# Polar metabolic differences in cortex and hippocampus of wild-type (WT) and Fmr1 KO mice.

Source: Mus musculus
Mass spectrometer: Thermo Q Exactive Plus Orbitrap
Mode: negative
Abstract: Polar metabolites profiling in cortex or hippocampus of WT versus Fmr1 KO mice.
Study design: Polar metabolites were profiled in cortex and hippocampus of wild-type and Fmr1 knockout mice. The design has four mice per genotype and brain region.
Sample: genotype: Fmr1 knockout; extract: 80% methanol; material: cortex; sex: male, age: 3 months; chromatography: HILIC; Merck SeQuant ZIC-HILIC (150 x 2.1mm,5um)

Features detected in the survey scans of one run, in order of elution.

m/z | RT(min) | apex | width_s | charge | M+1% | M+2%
250.020 | 8.48 | 1.3e5 | 11 | - | - | -
196.028 | 8.48 | 1.3e5 | 18 | - | - | -
371.083 | 8.48 | 5.5e4 | 8 | - | - | -
128.006 | 8.50 | 1.3e5 | 8 | - | - | -
350.114 | 8.50 | 1.2e5 | 4 | - | - | -
159.065 | 8.50 | 1.2e5 | 8 | - | - | -
278.002 | 8.50 | 1.1e5 | 16 | - | - | -
365.036 | 8.50 | 8.5e4 | 13 | - | - | -
314.067 | 8.50 | 6.8e4 | 4 | - | - | -
262.087 | 8.50 | 5.7e4 | 25 | - | - | -
279.006 | 8.50 | 5.0e4 | 4 | - | - | -
278.999 | 8.51 | 2.8e5 | 18 | 1 | 7 | -
302.036 | 8.53 | 3.0e5 | 12 | - | - | -
108.011 | 8.53 | 1.4e5 | 16 | - | - | -
335.095 | 8.53 | 1.1e5 | 16 | - | - | -
252.021 | 8.53 | 8.7e4 | 4 | - | - | -
411.984 | 8.53 | 7.5e4 | 14 | - | - | -
396.019 | 8.53 | 6.5e4 | 13 | - | - | -
273.043 | 8.53 | 6.1e4 | 13 | - | - | -
548.045 | 8.53 | 6.0e4 | 20 | - | - | -
337.078 | 8.53 | 5.1e4 | 10 | - | - | -
302.044 | 8.53 | 1.0e5 | 11 | - | - | -
544.044 | 8.53 | 5.5e4 | 8 | - | - | -
628.060 | 8.53 | 4.0e4 | 11 | - | - | -
668.057 | 8.55 | 1.7e5 | 8 | 1 | 19 | -
376.032 | 8.55 | 1.7e5 | 10 | - | - | -
188.051 | 8.55 | 1.2e5 | 7 | - | - | -
437.020 | 8.55 | 1.1e5 | 18 | - | - | -
578.088 | 8.55 | 6.3e4 | 20 | - | - | -
681.121 | 8.55 | 1.2e5 | 14 | - | - | -
396.006 | 8.55 | 9.0e4 | 16 | 1 | 35 | -
646.049 | 8.55 | 4.8e4 | 13 | - | - | -
306.134 | 8.55 | 4.2e4 | 13 | - | - | -
373.022 | 8.55 | 3.4e4 | 13 | - | - | -
201.021 | 8.57 | 3.1e5 | 14 | - | - | -
80.964 | 8.57 | 2.7e5 | 18 | - | - | -
251.026 | 8.57 | 1.7e5 | 9 | - | - | -
521.034 | 8.57 | 1.6e5 | 14 | - | - | -
545.037 | 8.57 | 1.2e5 | 6 | - | - | -
502.050 | 8.57 | 1.0e5 | 11 | - | - | -
589.093 | 8.57 | 7.9e4 | 13 | - | - | -
270.077 | 8.57 | 6.8e4 | 4 | - | - | -
249.009 | 8.57 | 6.7e4 | 11 | - | - | -
390.036 | 8.57 | 5.1e4 | 7 | - | - | -
393.049 | 8.57 | 4.7e4 | 23 | - | - | -
682.119 | 8.58 | 2.0e5 | 14 | 1 | 24 | -
418.027 | 8.58 | 9.3e4 | 10 | - | - | -
286.978 | 8.58 | 8.9e4 | 24 | - | - | -
549.062 | 8.58 | 5.9e4 | 11 | 1 | 40 | -
507.115 | 8.58 | 3.9e4 | 20 | - | - | -
543.042 | 8.60 | 3.1e5 | 10 | - | - | -
806.137 | 8.60 | 2.3e5 | 11 | - | - | -
175.006 | 8.60 | 1.9e5 | 8 | - | - | -
375.003 | 8.60 | 1.2e5 | 13 | 1 | 24 | -
425.055 | 8.60 | 6.5e4 | 7 | - | - | -
670.052 | 8.60 | 6.3e4 | 8 | - | - | -
557.104 | 8.60 | 1.2e5 | 10 | 1 | 26 | -
322.022 | 8.60 | 1.2e5 | 13 | - | - | -
124.014 | 8.62 | 3.5e5 | 10 | - | - | -
174.030 | 8.62 | 3.5e5 | 7 | - | - | -
351.077 | 8.62 | 2.1e5 | 7 | - | - | -
556.106 | 8.62 | 1.6e5 | 17 | - | - | -
97.149 | 8.62 | 1.5e5 | 18 | - | - | -
163.999 | 8.62 | 1.4e5 | 13 | - | - | -
94.037 | 8.62 | 9.7e4 | 6 | - | - | -
503.043 | 8.62 | 7.9e4 | 13 | - | - | -
260.089 | 8.62 | 7.0e4 | 23 | - | - | -
436.024 | 8.62 | 5.3e4 | 13 | - | - | -
684.115 | 8.62 | 3.9e4 | 10 | - | - | -
174.999 | 8.64 | 2.5e5 | 8 | - | - | -
175.098 | 8.64 | 2.3e5 | 6 | - | - | -
339.063 | 8.64 | 1.1e5 | 18 | - | - | -
348.061 | 8.64 | 6.1e4 | 3 | - | - | -
306.131 | 8.65 | 5.8e4 | 7 | - | - | -
306.100 | 8.67 | 1.3e5 | 20 | - | - | -
174.949 | 8.67 | 1.1e5 | 6 | - | - | -
345.065 | 8.67 | 6.0e4 | 4 | - | - | -
306.026 | 8.67 | 5.1e4 | 6 | - | - | -
483.106 | 8.69 | 1.4e5 | 14 | - | - | -
143.045 | 8.69 | 1.2e5 | 8 | - | - | -
376.042 | 8.69 | 6.6e4 | 6 | - | - | -
304.061 | 8.69 | 6.4e4 | 18 | - | - | -
306.053 | 8.69 | 1.1e5 | 26 | - | - | -
356.060 | 8.69 | 5.8e4 | 27 | - | - | -
273.093 | 8.71 | 1.6e5 | 24 | 1 | 17 | -
453.074 | 8.71 | 1.4e5 | 14 | - | - | -
228.099 | 8.71 | 1.1e5 | 20 | - | - | -
372.055 | 8.71 | 9.1e4 | 6 | - | - | -
647.160 | 8.71 | 8.0e4 | 11 | - | - | -
324.094 | 8.71 | 4.7e4 | 6 | - | - | -
306.062 | 8.72 | 2.8e5 | 21 | - | - | -
358.059 | 8.72 | 1.6e5 | 13 | - | - | -
434.090 | 8.72 | 1.0e5 | 23 | - | - | -
423.030 | 8.72 | 8.3e4 | 17 | - | - | -
357.063 | 8.72 | 4.7e4 | 13 | - | - | -
124.021 | 8.74 | 2.0e5 | 13 | - | - | -
293.043 | 8.74 | 1.6e5 | 10 | - | - | -
166.054 | 8.74 | 1.4e5 | 14 | - | - | -
176.040 | 8.74 | 1.3e5 | 7 | - | - | -
72.008 | 8.74 | 9.9e4 | 6 | - | - | -
249.149 | 8.74 | 5.6e4 | 3 | - | - | -
425.064 | 8.74 | 3.5e4 | 23 | - | - | -
146.039 | 8.76 | 3.5e5 | 6 | - | - | -
382.101 | 8.76 | 3.5e5 | 20 | - | - | -
321.037 | 8.76 | 2.0e5 | 17 | - | - | -
614.158 | 8.76 | 1.8e5 | 16 | 1 | 29 | -
489.143 | 8.76 | 1.3e5 | 16 | - | - | -
264.109 | 8.76 | 1.2e5 | 10 | - | - | -
391.033 | 8.76 | 1.1e5 | 21 | - | - | -
95.961 | 8.76 | 9.6e4 | 8 | - | - | -
279.233 | 8.76 | 6.7e4 | 4 | - | - | -
490.095 | 8.76 | 6.5e4 | 8 | - | - | -
533.139 | 8.76 | 4.8e4 | 11 | - | - | -
307.114 | 8.76 | 1.2e5 | 18 | - | - | -
521.104 | 8.76 | 5.8e4 | 7 | - | - | -
109.040 | 8.78 | 2.9e5 | 8 | - | - | -
183.061 | 8.78 | 1.2e5 | 10 | - | - | -
76.519 | 8.78 | 1.1e5 | 20 | - | - | -
301.967 | 8.78 | 6.7e4 | 28 | - | - | -
294.052 | 8.78 | 6.7e4 | 14 | - | - | -
289.069 | 8.78 | 5.9e4 | 23 | - | - | -
397.130 | 8.78 | 5.9e4 | 11 | - | - | -
284.062 | 8.78 | 5.7e4 | 4 | - | - | -
306.048 | 8.79 | 6.4e4 | 13 | - | - | -
242.078 | 8.79 | 3.2e4 | 24 | - | - | -
307.098 | 8.79 | 3.1e4 | 21 | - | - | -
254.078 | 8.81 | 2.1e5 | 21 | - | - | -
328.059 | 8.81 | 1.9e5 | 20 | - | - | -
146.032 | 8.81 | 1.6e5 | 13 | - | - | -
160.006 | 8.81 | 1.4e5 | 16 | - | - | -
482.122 | 8.81 | 1.3e5 | 16 | 1 | 48 | -
306.106 | 8.81 | 9.9e4 | 11 | - | - | -
309.084 | 8.81 | 7.5e4 | 14 | - | - | -
383.104 | 8.81 | 6.7e4 | 16 | - | - | -
288.066 | 8.83 | 3.5e5 | 21 | - | - | -
168.042 | 8.83 | 1.7e5 | 16 | - | - | -
84.044 | 8.83 | 1.7e5 | 13 | - | - | -
613.161 | 8.83 | 9.6e4 | 13 | - | - | -
612.115 | 8.83 | 8.3e4 | 21 | - | - | -
316.085 | 8.83 | 7.4e4 | 4 | - | - | -
475.097 | 8.83 | 5.5e4 | 4 | - | - | -
664.191 | 8.84 | 7.2e4 | 13 | - | - | -
503.108 | 8.84 | 6.8e4 | 16 | - | - | -
129.091 | 8.85 | 2.4e5 | 92 | - | - | -
357.107 | 8.85 | 2.0e5 | 15 | - | - | -
315.081 | 8.85 | 1.8e5 | 17 | - | - | -
199.169 | 8.85 | 1.7e5 | 8 | - | - | -
196.984 | 8.85 | 1.6e5 | 8 | - | - | -
532.155 | 8.85 | 1.6e5 | 11 | 1 | 16 | -
354.027 | 8.85 | 7.9e4 | 4 | - | - | -
551.037 | 8.85 | 7.0e4 | 11 | - | - | -
468.129 | 8.86 | 4.4e4 | 20 | - | - | -
560.080 | 8.86 | 4.0e4 | 20 | - | - | -
122.984 | 8.88 | 2.0e5 | 20 | - | - | -
413.081 | 8.88 | 9.6e4 | 14 | - | - | -
152.011 | 8.88 | 9.0e4 | 7 | - | - | -
295.003 | 8.88 | 7.0e4 | 8 | - | - | -
329.112 | 8.90 | 2.8e5 | 6 | - | - | -
70.028 | 8.90 | 2.3e5 | 21 | - | - | -
131.047 | 8.90 | 1.7e5 | 20 | - | - | -
521.133 | 8.90 | 1.7e5 | 10 | 1 | 51 | -
97.149 | 8.90 | 1.5e5 | 16 | - | - | -
390.081 | 8.90 | 8.6e4 | 17 | - | - | -
227.165 | 8.90 | 6.9e4 | 6 | - | - | -
329.048 | 8.90 | 6.8e4 | 3 | - | - | -
343.076 | 8.91 | 2.6e5 | 18 | 1 | 13 | -
330.064 | 8.91 | 1.1e5 | 13 | - | - | -
572.163 | 8.91 | 4.8e4 | 13 | - | - | -
116.023 | 8.92 | 1.2e5 | 6 | - | - | -
233.154 | 8.92 | 1.1e5 | 4 | - | - | -
228.064 | 8.92 | 9.1e4 | 4 | - | - | -
336.999 | 8.92 | 8.2e4 | 14 | - | - | -
354.073 | 8.92 | 8.1e4 | 4 | - | - | -
397.115 | 8.92 | 6.8e4 | 13 | - | - | -
665.193 | 8.92 | 5.2e4 | 8 | - | - | -
529.121 | 8.93 | 3.1e4 | 11 | - | - | -
143.107 | 8.95 | 3.1e5 | 390 | - | - | -
130.055 | 8.95 | 2.8e5 | 10 | - | - | -
126.030 | 8.95 | 2.4e5 | 34 | - | - | -
158.126 | 8.95 | 1.7e5 | 6 | - | - | -
536.096 | 8.95 | 1.6e5 | 13 | - | - | -
250.093 | 8.95 | 1.2e5 | 11 | - | - | -
343.091 | 8.95 | 1.1e5 | 18 | - | - | -
302.055 | 8.95 | 6.6e4 | 14 | - | - | -
495.102 | 8.95 | 6.3e4 | 20 | - | - | -
335.003 | 8.95 | 1.2e5 | 17 | - | - | -
387.046 | 8.95 | 4.7e4 | 14 | - | - | -
411.079 | 8.95 | 3.8e4 | 13 | - | - | -
130.045 | 8.97 | 2.6e5 | 7 | - | - | -
166.028 | 8.97 | 2.4e5 | 13 | - | - | -
478.091 | 8.97 | 1.8e5 | 14 | 1 | 17 | -
252.018 | 8.97 | 9.2e4 | 6 | - | - | -
405.045 | 8.97 | 7.2e4 | 4 | - | - | -
386.063 | 8.98 | 3.4e4 | 11 | - | - | -
343.064 | 9.00 | 6.4e4 | 18 | - | - | -
296.021 | 9.00 | 6.0e4 | 13 | - | - | -
362.999 | 9.00 | 5.1e4 | 16 | - | - | -
573.020 | 9.00 | 3.9e4 | 24 | - | - | -
607.131 | 9.00 | 3.3e4 | 23 | - | - | -
131.082 | 9.02 | 3.5e5 | 18 | - | - | -
196.022 | 9.02 | 3.5e5 | 24 | - | - | -
662.149 | 9.02 | 3.0e5 | 12 | 1 | 27 | 6
183.040 | 9.02 | 2.8e5 | 23 | - | - | -
230.015 | 9.02 | 2.5e5 | 14 | - | - | -
329.060 | 9.02 | 2.2e5 | 18 | - | - | -
290.968 | 9.02 | 1.3e5 | 24 | - | - | -
139.050 | 9.02 | 1.1e5 | 8 | - | - | -
419.053 | 9.02 | 9.5e4 | 13 | - | - | -
235.121 | 9.02 | 8.1e4 | 4 | - | - | -
595.044 | 9.02 | 5.6e4 | 13 | - | - | -
315.069 | 9.02 | 5.2e4 | 14 | - | - | -
323.092 | 9.02 | 3.4e4 | 20 | - | - | -
634.154 | 9.04 | 2.4e5 | 14 | 1 | 25 | -
404.060 | 9.04 | 1.2e5 | 14 | - | - | -
286.061 | 9.04 | 9.8e4 | 24 | - | - | -
90.970 | 9.04 | 8.3e4 | 6 | - | - | -
270.216 | 9.04 | 5.6e4 | 17 | - | - | -
242.067 | 9.04 | 5.4e4 | 21 | - | - | -
495.603 | 9.04 | 5.1e4 | 3 | - | - | -
537.098 | 9.04 | 4.5e4 | 14 | - | - | -
536.139 | 9.04 | 4.4e4 | 18 | - | - | -
435.021 | 9.04 | 4.2e4 | 4 | - | - | -
623.054 | 9.05 | 6.0e4 | 13 | - | - | -
472.063 | 9.05 | 4.1e4 | 11 | - | - | -
301.065 | 9.07 | 1.8e5 | 15 | - | - | -
154.061 | 9.07 | 1.5e5 | 13 | - | - | -
97.149 | 9.07 | 1.1e5 | 8 | - | - | -
301.053 | 9.07 | 1.1e5 | 20 | - | - | -
229.028 | 9.07 | 1.0e5 | 6 | - | - | -
248.984 | 9.07 | 9.6e4 | 14 | - | - | -
212.962 | 9.07 | 8.9e4 | 13 | - | - | -
448.044 | 9.07 | 7.2e4 | 24 | - | - | -
240.112 | 9.07 | 7.0e4 | 8 | - | - | -
630.113 | 9.07 | 6.7e4 | 24 | - | - | -
306.989 | 9.07 | 6.6e4 | 15 | - | - | -
366.966 | 9.07 | 6.1e4 | 3 | - | - | -
656.041 | 9.07 | 5.3e4 | 13 | - | - | -
480.184 | 9.07 | 5.2e4 | 20 | - | - | -
298.070 | 9.07 | 5.0e4 | 20 | - | - | -
315.096 | 9.07 | 4.0e4 | 4 | - | - | -
290.089 | 9.07 | 7.8e4 | 15 | - | - | -
334.126 | 9.09 | 1.9e5 | 14 | - | - | -
429.031 | 9.09 | 1.9e5 | 20 | - | - | -
133.026 | 9.09 | 1.9e5 | 20 | - | - | -
609.085 | 9.09 | 1.4e5 | 28 | - | - | -
447.992 | 9.09 | 1.0e5 | 24 | - | - | -
267.072 | 9.09 | 9.6e4 | 15 | - | - | -
337.078 | 9.09 | 9.0e4 | 16 | - | - | -
147.051 | 9.09 | 8.4e4 | 6 | - | - | -
187.987 | 9.09 | 8.3e4 | 13 | - | - | -
249.035 | 9.09 | 6.2e4 | 7 | - | - | -
235.170 | 9.09 | 5.7e4 | 7 | - | - | -
326.961 | 9.09 | 4.8e4 | 13 | - | - | -
308.099 | 9.09 | 4.6e4 | 24 | - | - | -
317.030 | 9.09 | 4.2e4 | 4 | - | - | -
368.037 | 9.09 | 3.8e4 | 8 | - | - | -
642.120 | 9.09 | 3.5e4 | 13 | - | - | -
224.023 | 9.09 | 2.5e5 | 16 | - | - | -
282.038 | 9.09 | 3.2e4 | 24 | - | - | -
90.026 | 9.11 | 3.0e5 | 127 | - | - | -
504.078 | 9.11 | 1.4e5 | 18 | 1 | 21 | -
853.053 | 9.11 | 1.4e5 | 13 | - | - | -
580.123 | 9.11 | 1.2e5 | 24 | - | - | -
87.044 | 9.11 | 1.0e5 | 39 | - | - | -
498.078 | 9.11 | 1.0e5 | 8 | - | - | -
231.016 | 9.11 | 8.1e4 | 5 | - | - | -
466.002 | 9.11 | 5.4e4 | 24 | - | - | -
423.126 | 9.11 | 4.1e4 | 13 | - | - | -
326.026 | 9.11 | 3.6e4 | 10 | - | - | -
489.046 | 9.11 | 3.6e4 | 4 | - | - | -
659.114 | 9.11 | 3.4e4 | 13 | - | - | -
343.020 | 9.12 | 1.8e5 | 12 | - | - | -
459.032 | 9.12 | 5.9e4 | 11 | - | - | -
287.038 | 9.12 | 5.7e4 | 13 | - | - | -
462.102 | 9.12 | 5.7e4 | 14 | - | - | -
581.028 | 9.12 | 5.0e4 | 11 | - | - | -
504.061 | 9.12 | 4.1e4 | 14 | - | - | -
321.985 | 9.12 | 4.0e4 | 12 | - | - | -
448.994 | 9.12 | 3.1e4 | 20 | - | - | -
115.075 | 9.14 | 2.6e5 | 101 | - | - | -
504.000 | 9.14 | 1.8e5 | 14 | 1 | 18 | -
173.081 | 9.14 | 1.7e5 | 176 | - | - | -
131.034 | 9.14 | 1.6e5 | 30 | - | - | -
401.026 | 9.14 | 1.6e5 | 10 | 1 | 12 | -
322.983 | 9.14 | 1.1e5 | 16 | - | - | -
448.005 | 9.14 | 9.4e4 | 18 | - | - | -
115.039 | 9.14 | 8.6e4 | 57 | - | - | -
370.055 | 9.14 | 8.1e4 | 13 | - | - | -
446.119 | 9.14 | 6.2e4 | 14 | - | - | -
272.054 | 9.14 | 6.1e4 | 16 | - | - | -
141.091 | 9.14 | 5.0e4 | 19 | - | - | -
520.108 | 9.14 | 4.5e4 | 11 | - | - | -
485.989 | 9.14 | 3.9e4 | 14 | - | - | -
243.098 | 9.14 | 3.7e4 | 4 | - | - | -
384.032 | 9.14 | 3.5e4 | 9 | - | - | -
467.980 | 9.14 | 2.9e4 | 4 | - | - | -
488.104 | 9.14 | 1.7e5 | 19 | - | - | -
408.011 | 9.14 | 4.9e4 | 17 | - | - | -
270.968 | 9.14 | 4.7e4 | 18 | - | - | -
445.052 | 9.16 | 2.7e5 | 11 | 1 | 24 | -
186.040 | 9.16 | 2.3e5 | 16 | - | - | -
503.058 | 9.16 | 1.9e5 | 17 | - | - | -
304.044 | 9.16 | 1.5e5 | 12 | - | - | -
142.050 | 9.16 | 1.2e5 | 16 | - | - | -
417.039 | 9.16 | 9.6e4 | 8 | - | - | -
132.013 | 9.16 | 9.2e4 | 6 | - | - | -
750.059 | 9.16 | 7.1e4 | 14 | - | - | -
554.051 | 9.16 | 4.2e4 | 11 | - | - | -
100.039 | 9.16 | 4.0e4 | 7 | - | - | -
90.043 | 9.16 | 3.8e4 | 7 | - | - | -
610.086 | 9.16 | 3.0e4 | 21 | - | - | -
257.097 | 9.16 | 3.0e4 | 6 | - | - | -
495.043 | 9.16 | 2.7e5 | 13 | 1 | 18 | -
581.044 | 9.16 | 6.0e4 | 10 | - | - | -
320.988 | 9.18 | 2.9e5 | 14 | - | - | -
99.007 | 9.18 | 2.7e5 | 6 | - | - | -
287.050 | 9.18 | 2.5e5 | 14 | 1 | 12 | -
606.126 | 9.18 | 9.7e4 | 21 | - | - | -
564.134 | 9.18 | 9.3e4 | 16 | 1 | 28 | -
111.019 | 9.18 | 8.7e4 | 18 | - | - | -
201.016 | 9.18 | 6.2e4 | 14 | - | - | -
382.550 | 9.18 | 6.1e4 | 7 | - | - | -
145.086 | 9.18 | 4.8e4 | 11 | - | - | -
504.124 | 9.18 | 4.6e4 | 18 | - | - | -
614.979 | 9.18 | 4.0e4 | 14 | - | - | -
342.008 | 9.18 | 3.5e4 | 11 | - | - | -
221.154 | 9.18 | 3.0e4 | 6 | - | - | -
402.923 | 9.18 | 3.0e4 | 14 | - | - | -
324.981 | 9.18 | 2.9e4 | 11 | - | - | -
553.048 | 9.19 | 1.7e5 | 10 | - | - | -
280.023 | 9.19 | 5.3e4 | 17 | - | - | -
489.105 | 9.19 | 4.3e4 | 15 | - | - | -
430.031 | 9.19 | 4.3e4 | 20 | - | - | -
596.022 | 9.19 | 4.0e4 | 13 | - | - | -
364.950 | 9.19 | 3.6e4 | 10 | - | - | -
303.024 | 9.19 | 3.1e4 | 14 | - | - | -
302.029 | 9.21 | 1.5e5 | 9 | - | - | -
416.027 | 9.21 | 8.6e4 | 18 | - | - | -
247.049 | 9.21 | 8.5e4 | 14 | - | - | -
400.971 | 9.21 | 7.9e4 | 10 | - | - | -
96.008 | 9.21 | 7.5e4 | 19 | - | - | -
77.968 | 9.21 | 6.1e4 | 30 | - | - | -
152.534 | 9.21 | 4.2e4 | 7 | - | - | -
478.984 | 9.21 | 3.5e4 | 13 | - | - | -
278.034 | 9.21 | 3.2e4 | 21 | - | - | -
242.220 | 9.21 | 3.2e4 | 11 | - | - | -
429.059 | 9.21 | 1.7e5 | 17 | - | - | -
382.961 | 9.21 | 3.5e4 | 11 | - | - | -
470.047 | 9.21 | 3.3e4 | 14 | - | - | -
205.960 | 9.23 | 2.0e5 | 21 | - | - | -
230.022 | 9.23 | 1.3e5 | 19 | - | - | -
256.094 | 9.23 | 1.3e5 | 20 | - | - | -
628.057 | 9.23 | 1.1e5 | 11 | - | - | -
132.036 | 9.23 | 1.0e5 | 6 | - | - | -
684.052 | 9.23 | 7.7e4 | 18 | - | - | -
164.071 | 9.23 | 6.8e4 | 20 | - | - | -
260.078 | 9.23 | 6.0e4 | 20 | - | - | -
159.102 | 9.23 | 5.5e4 | 27 | - | - | -
192.017 | 9.23 | 4.5e4 | 7 | - | - | -
236.077 | 9.23 | 4.3e4 | 15 | - | - | -
275.101 | 9.23 | 3.6e4 | 16 | - | - | -
246.017 | 9.23 | 3.2e4 | 10 | - | - | -
460.087 | 9.24 | 1.9e5 | 16 | 1 | 18 | -
466.982 | 9.24 | 4.0e4 | 10 | - | - | -
648.069 | 9.24 | 3.7e4 | 14 | - | - | -
458.977 | 9.24 | 3.4e4 | 16 | - | - | -
303.536 | 9.24 | 3.0e4 | 13 | - | - | -
210.028 | 9.26 | 2.1e5 | 21 | - | - | -
552.994 | 9.26 | 1.4e5 | 9 | - | - | -
547.084 | 9.26 | 1.3e5 | 13 | - | - | -
401.006 | 9.26 | 1.0e5 | 16 | 1 | 34 | -
548.150 | 9.26 | 7.8e4 | 11 | 1 | 21 | -
207.956 | 9.26 | 7.3e4 | 16 | - | - | -
399.119 | 9.26 | 6.3e4 | 24 | - | - | -
449.070 | 9.26 | 5.3e4 | 17 | - | - | -
271.228 | 9.26 | 5.0e4 | 13 | - | - | -
494.048 | 9.26 | 4.9e4 | 21 | - | - | -
499.061 | 9.26 | 4.4e4 | 19 | - | - | -
124.039 | 9.26 | 4.3e4 | 16 | - | - | -
531.051 | 9.26 | 4.2e4 | 16 | - | - | -
157.013 | 9.26 | 3.9e4 | 17 | - | - | -
120.056 | 9.26 | 3.5e4 | 7 | - | - | -
131.070 | 9.26 | 3.4e4 | 7 | - | - | -
755.075 | 9.26 | 3.4e4 | 6 | - | - | -
241.181 | 9.26 | 3.4e4 | 55 | - | - | -
382.996 | 9.26 | 2.9e4 | 14 | - | - | -
230.114 | 9.26 | 6.2e4 | 16 | - | - | -
331.048 | 9.26 | 5.0e4 | 16 | - | - | -
563.069 | 9.26 | 4.0e4 | 24 | - | - | -
647.065 | 9.28 | 1.5e5 | 13 | - | - | -
324.946 | 9.28 | 1.4e5 | 10 | - | - | -
303.035 | 9.28 | 1.2e5 | 18 | - | - | -
170.996 | 9.28 | 6.9e4 | 10 | - | - | -
174.066 | 9.28 | 5.0e4 | 13 | - | - | -
146.027 | 9.28 | 4.7e4 | 13 | - | - | -
220.178 | 9.28 | 3.6e4 | 14 | - | - | -
618.086 | 9.28 | 3.3e4 | 10 | - | - | -
398.956 | 9.28 | 2.6e5 | 10 | 1 | 9 | -
228.957 | 9.28 | 1.5e5 | 17 | - | - | -
402.992 | 9.28 | 5.6e4 | 10 | - | - | -
